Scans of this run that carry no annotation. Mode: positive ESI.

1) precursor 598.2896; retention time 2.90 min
86.096: 12 | 143.120: 19 | 171.077: 35 | 173.101: 14 | 188.098: 12 | 189.087: 12
227.097: 11 | 275.095: 11 | 276.095: 11 | 313.193: 11 | 322.180: 11 | 385.210: 12
416.221: 14 | 428.200: 59 | 428.702: 16 | 429.199: 17 | 456.706: 12 | 474.190: 14
513.237: 100 | 513.736: 47 | 514.244: 18 | 591.800: 12

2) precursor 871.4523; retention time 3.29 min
187.107: 12 | 189.089: 11 | 256.126: 14 | 262.101: 21 | 269.120: 11 | 273.074: 13
325.194: 12 | 329.187: 12 | 333.146: 17 | 336.118: 12 | 341.232: 21 | 380.137: 14
401.060: 11 | 401.191: 13 | 430.197: 55 | 587.455: 12 | 588.241: 11 | 693.232: 11
697.148: 13 | 738.438: 11 | 739.454: 18 | 871.451: 100

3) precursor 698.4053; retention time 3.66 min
86.098: 14 | 99.057: 14 | 126.060: 15 | 152.062: 18 | 162.053: 14 | 173.091: 14
199.069: 15 | 203.069: 18 | 213.086: 43 | 213.163: 18 | 219.157: 14 | 276.115: 17
277.785: 14 | 311.182: 16 | 329.185: 14 | 355.150: 22 | 373.171: 100 | 374.174: 26
399.286: 17 | 474.848: 14 | 486.260: 22 | 621.101: 15

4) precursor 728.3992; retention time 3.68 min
116.069: 9 | 136.061: 18 | 177.121: 12 | 211.142: 15 | 212.146: 9 | 217.139: 16
230.087: 11 | 241.778: 12 | 246.153: 10 | 271.074: 12 | 274.141: 15 | 290.128: 9
315.153: 9 | 371.195: 100 | 372.197: 18 | 372.257: 10 | 485.275: 17 | 520.123: 10
554.227: 10 | 565.463: 10 | 651.045: 9 | 728.398: 56

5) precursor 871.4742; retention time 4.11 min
101.061: 9 | 229.112: 10 | 232.181: 9 | 265.247: 11 | 298.125: 9 | 316.148: 14
326.170: 17 | 327.170: 14 | 429.231: 11 | 443.250: 100 | 444.250: 17 | 485.716: 10
509.272: 11 | 546.879: 10 | 553.290: 10 | 555.300: 10 | 558.262: 9 | 641.304: 13
726.403: 10 | 742.804: 10 | 754.397: 13 | 871.473: 54

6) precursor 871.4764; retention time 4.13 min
80.950: 13 | 203.069: 17 | 213.084: 12 | 231.174: 14 | 316.152: 27 | 326.172: 32
327.174: 12 | 443.251: 100 | 444.251: 20 | 508.272: 15 | 527.286: 13 | 556.329: 19
623.304: 23 | 641.316: 18 | 642.308: 14 | 726.422: 11 | 727.413: 12 | 736.375: 12
736.417: 12 | 754.395: 23 | 755.403: 12 | 871.478: 49

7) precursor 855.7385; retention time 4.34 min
86.098: 12 | 112.090: 12 | 120.082: 14 | 136.075: 13 | 217.118: 100 | 218.127: 15
219.118: 15 | 249.160: 26 | 277.155: 20 | 285.175: 12 | 345.224: 13 | 380.183: 16
421.710: 13 | 442.338: 12 | 547.978: 14 | 626.433: 13 | 680.219: 12 | 740.056: 14
760.167: 12 | 763.360: 12 | 809.881: 14 | 853.004: 12

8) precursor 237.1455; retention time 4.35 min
77.964: 7 | 86.928: 6 | 98.060: 6 | 110.070: 6 | 139.049: 6 | 148.136: 6
149.071: 6 | 153.056: 7 | 154.069: 6 | 167.074: 8 | 168.080: 11 | 179.062: 18
180.069: 16 | 192.066: 8 | 193.075: 66 | 194.036: 6 | 194.083: 100 | 195.093: 18
206.117: 6 | 207.053: 13 | 228.104: 8 | 235.065: 6

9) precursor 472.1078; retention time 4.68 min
131.043: 10 | 140.066: 7 | 154.069: 7 | 185.011: 8 | 198.856: 7 | 204.821: 7
209.113: 6 | 233.125: 6 | 237.087: 7 | 247.048: 100 | 248.046: 15 | 249.090: 8
249.184: 6 | 277.073: 7 | 283.091: 7 | 301.089: 7 | 310.260: 8 | 315.100: 8
337.015: 10 | 360.069: 8 | 412.082: 7 | 432.266: 8

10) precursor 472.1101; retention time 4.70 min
110.079: 10 | 149.110: 12 | 190.895: 12 | 191.929: 10 | 213.096: 13 | 214.163: 12
217.058: 9 | 247.048: 100 | 248.052: 34 | 249.062: 16 | 250.079: 9 | 251.153: 12
261.075: 10 | 261.139: 10 | 269.042: 12 | 284.867: 12 | 351.204: 10 | 352.207: 16
363.041: 9 | 420.164: 10 | 446.273: 11 | 470.281: 12

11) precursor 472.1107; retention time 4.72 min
129.139: 6 | 140.069: 9 | 166.089: 6 | 189.079: 6 | 207.055: 10 | 209.010: 7
211.136: 6 | 230.118: 6 | 231.123: 6 | 246.771: 7 | 247.048: 100 | 247.127: 6
248.049: 24 | 248.100: 6 | 249.143: 7 | 251.127: 6 | 311.694: 11 | 352.241: 6
353.211: 6 | 389.014: 8 | 411.196: 11 | 422.143: 6

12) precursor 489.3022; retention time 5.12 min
136.061: 9 | 164.148: 9 | 190.127: 11 | 197.069: 9 | 241.136: 11 | 244.180: 10
262.072: 10 | 263.163: 9 | 285.156: 13 | 295.196: 11 | 319.236: 10 | 321.121: 10
342.089: 14 | 393.004: 11 | 396.258: 10 | 413.273: 43 | 452.282: 11 | 462.276: 9
470.285: 36 | 470.333: 9 | 486.897: 18 | 489.303: 100

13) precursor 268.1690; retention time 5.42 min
95.062: 10 | 105.034: 10 | 118.041: 10 | 119.084: 23 | 121.104: 12 | 130.064: 19
151.112: 11 | 155.074: 12 | 158.064: 11 | 159.068: 100 | 160.072: 16 | 172.076: 16
177.041: 20 | 184.073: 37 | 186.089: 12 | 196.079: 10 | 198.092: 25 | 199.098: 10
201.009: 10 | 237.121: 11 | 264.891: 11 | 268.172: 29

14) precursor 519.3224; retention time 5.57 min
93.036: 16 | 110.077: 14 | 121.075: 14 | 135.079: 11 | 153.167: 13 | 158.910: 11
159.018: 12 | 159.065: 13 | 191.024: 14 | 197.027: 11 | 217.941: 11 | 231.168: 13
242.784: 17 | 260.167: 100 | 261.167: 29 | 335.215: 13 | 398.818: 14 | 413.121: 12
431.280: 13 | 516.341: 17 | 517.331: 12 | 517.412: 11

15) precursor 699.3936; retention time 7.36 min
135.118: 12 | 144.943: 14 | 153.124: 33 | 172.143: 15 | 184.072: 32 | 200.173: 13
215.156: 13 | 223.086: 12 | 280.289: 14 | 309.851: 16 | 311.347: 12 | 315.108: 40
326.156: 13 | 342.147: 13 | 407.281: 34 | 463.272: 16 | 471.338: 13 | 503.243: 16
503.337: 12 | 505.270: 13 | 553.335: 13 | 699.393: 100

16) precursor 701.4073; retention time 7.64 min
133.083: 17 | 142.961: 13 | 156.071: 10 | 175.882: 11 | 184.073: 89 | 223.100: 10
263.234: 12 | 315.104: 26 | 316.107: 12 | 338.129: 10 | 357.249: 10 | 377.186: 12
405.264: 10 | 407.318: 12 | 409.293: 42 | 410.293: 16 | 429.221: 15 | 458.253: 12
463.271: 12 | 555.350: 18 | 579.369: 11 | 701.405: 100

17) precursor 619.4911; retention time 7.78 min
109.101: 4 | 117.123: 5 | 140.139: 4 | 177.123: 5 | 184.074: 4 | 194.083: 5
204.835: 5 | 219.131: 4 | 230.087: 4 | 262.061: 4 | 286.063: 4 | 319.227: 14
321.240: 100 | 321.282: 6 | 322.245: 21 | 323.215: 5 | 323.257: 9 | 333.238: 6
349.271: 4 | 351.211: 4 | 366.299: 5 | 591.200: 4

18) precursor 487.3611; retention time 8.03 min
86.096: 17 | 109.098: 12 | 110.070: 19 | 122.099: 14 | 135.111: 11 | 137.131: 15
140.066: 12 | 143.087: 12 | 145.101: 11 | 170.158: 12 | 195.051: 13 | 201.097: 13
255.229: 13 | 265.111: 13 | 265.140: 12 | 320.291: 14 | 329.207: 14 | 332.371: 15
338.205: 14 | 367.222: 14 | 432.357: 12 | 487.361: 100

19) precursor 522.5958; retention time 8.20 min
97.100: 8 | 107.046: 9 | 111.115: 11 | 133.056: 8 | 155.116: 8 | 184.074: 8
184.924: 9 | 185.187: 9 | 192.108: 9 | 193.109: 9 | 209.153: 8 | 216.066: 8
225.061: 9 | 240.050: 8 | 247.148: 11 | 277.215: 8 | 285.242: 11 | 305.228: 10
333.139: 9 | 351.364: 8 | 520.417: 12 | 522.593: 100

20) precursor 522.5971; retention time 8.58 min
99.126: 6 | 121.071: 7 | 125.058: 7 | 133.086: 6 | 140.066: 10 | 147.114: 6
186.985: 6 | 198.913: 6 | 211.226: 6 | 254.289: 6 | 263.092: 6 | 264.277: 6
305.270: 7 | 321.242: 6 | 337.304: 7 | 340.169: 6 | 383.354: 9 | 425.425: 6
484.860: 6 | 519.911: 7 | 520.464: 7 | 522.598: 100

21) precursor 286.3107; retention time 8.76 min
83.069: 31 | 95.089: 22 | 105.067: 24 | 117.069: 24 | 123.061: 23 | 133.106: 48
134.103: 25 | 146.061: 29 | 147.067: 44 | 148.081: 24 | 151.151: 23 | 174.056: 28
175.063: 100 | 176.069: 40 | 177.070: 30 | 185.929: 23 | 186.054: 84 | 188.071: 33
189.082: 39 | 202.089: 41 | 223.177: 24 | 286.309: 36

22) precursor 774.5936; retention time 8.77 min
89.058: 9 | 109.103: 9 | 133.085: 13 | 155.154: 11 | 177.111: 26 | 184.073: 100
185.079: 9 | 195.003: 15 | 229.195: 10 | 265.260: 9 | 299.293: 10 | 337.172: 9
343.321: 10 | 374.042: 9 | 419.313: 12 | 547.341: 9 | 617.511: 12 | 629.549: 10
633.586: 14 | 634.644: 11 | 757.558: 11 | 774.597: 24

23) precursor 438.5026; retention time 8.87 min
86.104: 13 | 95.083: 12 | 109.061: 12 | 109.105: 13 | 117.052: 12 | 128.068: 11
133.100: 15 | 135.116: 11 | 138.067: 13 | 143.073: 11 | 145.101: 11 | 159.083: 13
163.113: 12 | 167.154: 18 | 218.199: 11 | 239.140: 17 | 327.304: 22 | 336.290: 12
396.298: 10 | 422.462: 10 | 436.364: 10 | 438.503: 100

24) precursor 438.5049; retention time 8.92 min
81.068: 14 | 95.085: 15 | 126.123: 14 | 132.102: 13 | 135.114: 11 | 136.098: 12
137.097: 16 | 181.053: 17 | 217.953: 12 | 222.187: 14 | 230.196: 17 | 240.269: 12
242.279: 12 | 270.185: 11 | 280.307: 12 | 324.289: 17 | 327.308: 18 | 357.348: 13
405.368: 13 | 420.356: 12 | 433.533: 12 | 438.505: 100

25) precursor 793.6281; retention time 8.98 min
95.083: 10 | 178.121: 9 | 184.074: 100 | 185.078: 16 | 206.155: 8 | 221.177: 56
222.178: 27 | 248.168: 10 | 250.177: 65 | 251.185: 16 | 262.054: 11 | 266.176: 9
267.171: 10 | 362.305: 17 | 363.302: 11 | 405.300: 18 | 408.314: 13 | 605.544: 10
606.552: 9 | 617.515: 8 | 789.613: 10 | 791.562: 12

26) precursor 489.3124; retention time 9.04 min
97.100: 13 | 104.071: 24 | 107.083: 12 | 111.118: 14 | 120.084: 14 | 120.104: 15
140.067: 12 | 156.002: 12 | 166.095: 13 | 176.040: 12 | 194.105: 12 | 196.099: 14
197.071: 12 | 203.064: 13 | 207.066: 12 | 212.096: 15 | 221.089: 12 | 341.302: 14
350.355: 15 | 471.245: 12 | 473.381: 15 | 489.311: 100

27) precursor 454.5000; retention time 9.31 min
95.084: 15 | 109.100: 14 | 123.116: 13 | 132.100: 18 | 149.136: 13 | 151.144: 14
153.056: 16 | 165.130: 16 | 183.094: 14 | 201.159: 15 | 207.139: 13 | 209.185: 13
226.249: 16 | 240.272: 16 | 254.280: 40 | 294.305: 14 | 339.186: 15 | 351.260: 13
391.307: 17 | 401.213: 14 | 436.486: 23 | 454.500: 100

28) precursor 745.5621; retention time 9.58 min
83.085: 5 | 107.090: 4 | 111.122: 5 | 119.078: 5 | 121.104: 4 | 149.142: 4
184.073: 100 | 184.114: 5 | 185.077: 15 | 220.127: 4 | 313.278: 4 | 314.274: 4
385.276: 5 | 444.289: 4 | 467.372: 4 | 577.521: 6 | 600.506: 8 | 601.508: 5
603.536: 19 | 604.547: 13 | 605.550: 11 | 606.557: 6

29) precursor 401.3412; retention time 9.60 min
86.095: 27 | 95.085: 18 | 98.989: 13 | 107.087: 36 | 109.069: 14 | 131.084: 20
133.098: 16 | 135.122: 15 | 137.141: 15 | 156.094: 16 | 161.133: 16 | 163.149: 13
173.136: 23 | 175.111: 19 | 175.158: 15 | 184.071: 32 | 201.129: 17 | 233.240: 14
253.195: 23 | 259.234: 17 | 383.329: 31 | 401.340: 100

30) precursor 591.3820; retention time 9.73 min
104.107: 15 | 110.043: 12 | 137.131: 12 | 140.070: 15 | 155.089: 11 | 183.136: 12
217.204: 13 | 349.307: 14 | 350.034: 17 | 369.247: 15 | 381.346: 13 | 404.298: 12
405.190: 12 | 453.418: 12 | 479.259: 21 | 481.266: 17 | 543.361: 12 | 559.004: 12
588.508: 12 | 589.443: 13 | 589.511: 13 | 591.385: 100

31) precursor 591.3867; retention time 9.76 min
121.064: 14 | 124.998: 18 | 132.103: 13 | 163.074: 13 | 164.142: 15 | 178.130: 14
184.071: 21 | 198.184: 14 | 201.127: 13 | 255.061: 13 | 298.311: 14 | 308.295: 14
337.204: 16 | 345.298: 14 | 479.265: 17 | 517.329: 14 | 541.482: 14 | 573.475: 15
589.392: 13 | 589.441: 38 | 589.486: 25 | 591.386: 100

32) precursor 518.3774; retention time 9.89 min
93.072: 5 | 109.078: 5 | 109.097: 5 | 139.115: 4 | 147.122: 4 | 149.021: 8
249.068: 6 | 255.147: 4 | 270.317: 10 | 291.117: 5 | 305.132: 28 | 306.133: 11
352.341: 5 | 361.193: 100 | 362.197: 20 | 363.199: 6 | 417.258: 37 | 418.261: 19
472.387: 5 | 473.320: 25 | 474.318: 7 | 479.417: 4

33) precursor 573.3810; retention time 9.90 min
101.072: 100 | 102.074: 20 | 102.091: 16 | 103.076: 14 | 166.109: 14 | 177.116: 16
193.088: 24 | 202.119: 19 | 211.100: 16 | 236.234: 16 | 248.125: 18 | 265.095: 18
266.137: 14 | 288.133: 15 | 301.141: 17 | 320.270: 15 | 361.195: 18 | 417.262: 19
475.330: 14 | 512.376: 14 | 513.366: 15 | 571.557: 16

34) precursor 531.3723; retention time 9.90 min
83.060: 8 | 101.073: 8 | 121.065: 12 | 121.089: 7 | 124.089: 9 | 207.135: 7
249.069: 19 | 258.278: 8 | 270.313: 9 | 302.166: 7 | 305.129: 32 | 361.193: 100
362.197: 8 | 362.386: 7 | 363.204: 9 | 403.409: 8 | 417.255: 57 | 418.004: 8
418.258: 14 | 473.321: 27 | 529.418: 10 | 529.544: 10

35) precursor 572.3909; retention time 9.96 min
101.072: 11 | 121.060: 8 | 132.103: 8 | 202.125: 23 | 248.128: 27 | 249.133: 8
266.139: 31 | 268.165: 8 | 299.229: 9 | 301.151: 7 | 308.205: 9 | 400.245: 18
401.257: 12 | 417.361: 8 | 446.353: 9 | 460.268: 31 | 461.282: 8 | 461.348: 8
462.283: 8 | 512.372: 15 | 514.371: 8 | 572.392: 100

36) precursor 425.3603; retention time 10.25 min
81.068: 12 | 101.067: 12 | 106.070: 13 | 114.024: 14 | 119.082: 11 | 123.114: 13
127.116: 15 | 135.114: 12 | 137.064: 12 | 149.136: 13 | 150.105: 14 | 199.008: 13
216.157: 14 | 219.213: 14 | 254.287: 21 | 308.338: 20 | 310.337: 12 | 317.289: 13
368.359: 13 | 422.278: 12 | 423.190: 12 | 425.359: 100

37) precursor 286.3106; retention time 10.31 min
93.066: 6 | 106.079: 6 | 120.080: 5 | 124.087: 5 | 129.057: 7 | 130.063: 5
133.049: 9 | 146.063: 23 | 147.069: 20 | 174.054: 16 | 175.063: 100 | 176.066: 17
186.055: 66 | 187.057: 11 | 188.071: 41 | 189.077: 10 | 199.058: 5 | 199.108: 5
200.071: 7 | 201.063: 5 | 202.086: 7 | 241.249: 5

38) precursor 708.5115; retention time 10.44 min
124.994: 9 | 139.148: 10 | 184.072: 56 | 185.077: 9 | 264.280: 8 | 308.157: 14
422.498: 8 | 495.265: 28 | 495.312: 17 | 495.384: 9 | 496.270: 18 | 551.332: 56
552.334: 36 | 553.339: 25 | 565.546: 9 | 566.632: 8 | 607.393: 100 | 608.387: 53
609.394: 22 | 663.458: 54 | 664.457: 43 | 708.519: 11

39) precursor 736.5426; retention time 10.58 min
86.095: 9 | 109.103: 7 | 124.086: 8 | 164.040: 7 | 184.073: 100 | 184.111: 7
260.198: 8 | 286.183: 7 | 324.123: 7 | 451.385: 21 | 519.388: 7 | 551.338: 10
575.489: 9 | 576.502: 8 | 591.519: 9 | 592.503: 7 | 592.535: 10 | 597.474: 11
598.472: 8 | 733.483: 12 | 734.495: 10 | 734.569: 9

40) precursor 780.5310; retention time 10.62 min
116.068: 11 | 118.084: 10 | 120.102: 9 | 124.089: 8 | 135.121: 8 | 180.075: 7
184.074: 100 | 283.262: 7 | 410.296: 7 | 438.255: 8 | 439.200: 8 | 495.272: 16
496.271: 9 | 551.326: 14 | 551.385: 6 | 552.326: 8 | 575.491: 6 | 607.394: 23
608.383: 15 | 609.388: 9 | 663.448: 48 | 664.459: 20

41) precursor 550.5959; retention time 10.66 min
91.056: 49 | 95.085: 51 | 101.070: 46 | 112.113: 45 | 132.106: 41 | 144.123: 49
189.106: 50 | 193.104: 45 | 211.870: 43 | 227.067: 52 | 248.168: 43 | 254.283: 100
282.313: 94 | 283.209: 50 | 284.293: 67 | 285.300: 46 | 311.311: 75 | 338.347: 50
362.340: 52 | 369.374: 80 | 482.529: 50 | 548.606: 62

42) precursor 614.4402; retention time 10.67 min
73.003: 10 | 86.100: 11 | 113.060: 9 | 123.091: 8 | 125.136: 10 | 132.099: 9
152.157: 8 | 158.097: 8 | 205.148: 13 | 222.187: 11 | 235.248: 10 | 255.128: 9
263.140: 9 | 282.276: 9 | 291.235: 8 | 306.305: 9 | 335.287: 11 | 388.218: 9
431.448: 9 | 502.222: 10 | 502.308: 18 | 614.439: 100

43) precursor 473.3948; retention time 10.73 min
110.072: 12 | 122.999: 12 | 124.082: 12 | 148.172: 11 | 155.149: 12 | 160.060: 12
173.005: 13 | 193.071: 12 | 251.048: 100 | 251.079: 20 | 251.111: 12 | 254.290: 15
278.239: 13 | 291.240: 11 | 307.109: 82 | 307.147: 15 | 308.110: 15 | 339.296: 12
362.177: 12 | 363.172: 35 | 364.177: 28 | 471.343: 16

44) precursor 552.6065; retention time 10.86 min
85.100: 19 | 86.094: 18 | 101.069: 18 | 123.116: 17 | 132.101: 29 | 147.112: 20
153.127: 18 | 166.089: 19 | 174.099: 19 | 226.258: 28 | 254.285: 27 | 265.325: 17
270.322: 17 | 282.316: 47 | 283.279: 19 | 361.308: 19 | 409.467: 18 | 534.555: 27
535.552: 23 | 550.626: 100 | 550.747: 18 | 552.606: 24

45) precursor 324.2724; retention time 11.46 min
88.020: 9 | 91.054: 9 | 95.083: 12 | 99.014: 22 | 112.021: 18 | 113.029: 10
126.041: 17 | 139.047: 9 | 140.059: 11 | 154.128: 14 | 173.088: 11 | 174.107: 11
182.173: 11 | 191.123: 15 | 199.089: 11 | 210.135: 10 | 220.897: 9 | 234.191: 10
279.235: 10 | 285.307: 10 | 286.308: 9 | 324.273: 100

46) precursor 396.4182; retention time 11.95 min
95.085: 19 | 97.100: 15 | 121.101: 12 | 125.060: 16 | 132.099: 16 | 134.097: 18
137.132: 14 | 144.140: 17 | 172.165: 23 | 177.160: 15 | 186.181: 14 | 193.156: 13
215.133: 14 | 238.184: 17 | 243.136: 13 | 273.143: 18 | 293.190: 13 | 307.259: 17
321.327: 16 | 377.351: 15 | 394.348: 21 | 396.417: 100

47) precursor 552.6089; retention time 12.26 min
79.053: 13 | 121.067: 10 | 173.803: 9 | 184.085: 9 | 252.268: 15 | 254.282: 15
268.302: 10 | 282.314: 35 | 283.314: 14 | 284.293: 10 | 299.342: 10 | 324.349: 13
365.199: 11 | 453.487: 9 | 506.723: 9 | 508.544: 100 | 509.550: 50 | 510.552: 15
534.562: 17 | 550.387: 9 | 550.630: 42 | 552.616: 12

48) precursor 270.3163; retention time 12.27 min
124.090: 15 | 132.060: 14 | 146.067: 11 | 148.088: 63 | 149.072: 23 | 151.858: 11
156.084: 14 | 159.073: 13 | 161.093: 12 | 163.115: 14 | 166.071: 15 | 172.098: 13
184.074: 13 | 189.110: 21 | 212.113: 13 | 213.112: 15 | 230.141: 100 | 231.125: 16
232.127: 15 | 239.170: 15 | 242.112: 13 | 270.320: 15

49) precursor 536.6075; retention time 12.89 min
71.098: 2 | 77.041: 3 | 96.090: 3 | 101.069: 3 | 107.086: 3 | 167.108: 2
252.269: 12 | 253.275: 5 | 264.269: 100 | 264.315: 5 | 265.273: 14 | 266.274: 4
282.279: 20 | 282.314: 7 | 283.284: 3 | 283.324: 3 | 284.295: 6 | 492.570: 3
493.554: 2 | 502.490: 2 | 520.506: 5 | 536.606: 9

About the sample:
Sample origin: Pseudomonas aeruginosa
Instrument: maXis
Run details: treatment: no bicarbonate (control); strain: PACF08
Title: Bicarbonate and Pseudomonas 3D
